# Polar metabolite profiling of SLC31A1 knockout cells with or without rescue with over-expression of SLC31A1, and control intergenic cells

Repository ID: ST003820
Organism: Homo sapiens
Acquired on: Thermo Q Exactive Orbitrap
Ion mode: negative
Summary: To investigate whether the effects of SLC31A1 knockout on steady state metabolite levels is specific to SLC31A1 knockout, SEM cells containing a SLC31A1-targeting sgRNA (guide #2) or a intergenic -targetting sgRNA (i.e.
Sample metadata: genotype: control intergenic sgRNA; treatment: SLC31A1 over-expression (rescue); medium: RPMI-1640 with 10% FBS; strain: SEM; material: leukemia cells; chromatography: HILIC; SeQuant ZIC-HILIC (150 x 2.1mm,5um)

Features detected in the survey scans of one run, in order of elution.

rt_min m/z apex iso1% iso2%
5.77 187.042 3.0e6 - -
5.77 102.056 2.6e6 - -
5.77 131.036 1.7e6 - -
5.77 229.976 1.6e6 - -
5.77 169.098 1.5e6 - -
5.77 136.051 1.4e6 - -
5.77 119.035 1.4e6 - -
5.77 188.093 1.3e6 - -
5.77 197.977 1.3e6 - -
5.77 157.052 1.2e6 - -
5.77 209.002 1.2e6 - -
5.77 122.036 1.2e6 - -
5.77 123.056 1.1e6 - -
5.77 169.007 1.0e6 - -
5.77 153.991 9.9e5 - -
5.77 124.051 9.8e5 - -
5.77 116.025 9.3e5 - -
5.77 147.030 8.7e5 - -
5.77 111.020 7.5e5 - -
5.77 88.004 7.4e5 - -
5.77 185.986 7.1e5 - -
5.77 186.045 7.1e5 - -
5.77 199.017 6.7e5 - -
5.77 172.958 6.6e5 - -
5.77 108.020 6.2e5 - -
5.77 157.123 6.1e5 - -
5.77 117.020 6.0e5 - -
5.77 76.970 5.8e5 - -
5.77 184.961 5.4e5 - -
5.77 82.030 5.4e5 - -
5.77 167.988 5.4e5 - -
5.77 149.047 5.1e5 - -
5.77 152.035 5.0e5 - -
5.77 395.054 4.9e5 - -
5.79 625.949 1.5e6 - -
5.80 109.041 3.7e6 - -
5.80 132.057 3.4e6 - -
5.80 145.052 3.1e6 - -
5.80 319.003 2.8e6 - -
5.80 426.937 2.3e6 17 -
